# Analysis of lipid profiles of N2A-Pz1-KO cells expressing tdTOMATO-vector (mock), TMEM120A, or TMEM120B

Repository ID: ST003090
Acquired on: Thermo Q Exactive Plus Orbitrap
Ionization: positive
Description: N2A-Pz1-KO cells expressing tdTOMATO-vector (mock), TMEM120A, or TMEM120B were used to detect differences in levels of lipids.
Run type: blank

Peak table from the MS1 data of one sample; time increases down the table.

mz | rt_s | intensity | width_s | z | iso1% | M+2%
380.3364 | 886 | 3.1e4 | 45 | - | - | -
992.7802 | 886 | 3.0e4 | 8 | - | - | -
686.1998 | 886 | 2.9e4 | 5 | - | - | -
335.8800 | 886 | 2.4e4 | 22 | - | - | -
355.2836 | 886 | 2.3e4 | 122 | - | - | -
646.0100 | 887 | 5.5e4 | 519 | - | - | -
463.4866 | 887 | 4.6e4 | 21 | - | - | -
560.5027 | 887 | 3.9e4 | 12 | 1 | 49 | -
590.5332 | 887 | 3.4e4 | 11 | - | - | -
408.3678 | 887 | 2.7e4 | 42 | - | - | -
464.4901 | 887 | 2.4e4 | 10 | - | - | -
469.3280 | 887 | 2.2e4 | 4 | - | - | -
388.2534 | 887 | 2.1e4 | 11 | - | - | -
442.3002 | 887 | 2.1e4 | 10 | - | - | -
992.2809 | 887 | 5.3e4 | 8 | - | - | -
433.3352 | 887 | 5.0e4 | 97 | - | - | -
632.5965 | 887 | 4.8e4 | 13 | - | - | -
545.4568 | 887 | 2.9e4 | 9 | - | - | -
662.6798 | 887 | 2.5e4 | 8 | - | - | -
404.2353 | 887 | 2.2e4 | 13 | - | - | -
611.1835 | 887 | 2.1e4 | 9 | - | - | -
578.5863 | 887 | 2.0e4 | 5 | - | - | -
450.3570 | 887 | 1.8e4 | 5 | - | - | -
567.9128 | 888 | 3.6e4 | 9 | - | - | -
844.6777 | 888 | 5.4e4 | 15 | - | - | -
608.5241 | 888 | 2.6e4 | 16 | - | - | -
1155.0970 | 888 | 2.3e4 | 22 | 1 | 82 | -
456.1396 | 888 | 1.9e4 | 23 | - | - | -
1026.2915 | 889 | 4.4e4 | 4 | 2 | 124 | -
870.6935 | 889 | 2.4e4 | 11 | - | - | -
570.5449 | 889 | 2.0e4 | 17 | - | - | -
305.2510 | 889 | 1.6e4 | 6 | - | - | -
433.3353 | 889 | 5.3e4 | 52 | - | - | -
584.6334 | 889 | 3.5e4 | 12 | - | - | -
600.4802 | 889 | 2.6e4 | 12 | - | - | -
370.3310 | 889 | 2.1e4 | 15 | - | - | -
337.3287 | 889 | 2.0e4 | 7 | - | - | -
392.2271 | 889 | 1.9e4 | 8 | - | - | -
475.3987 | 890 | 3.1e4 | 8 | - | - | -
698.6645 | 890 | 2.6e4 | 9 | - | - | -
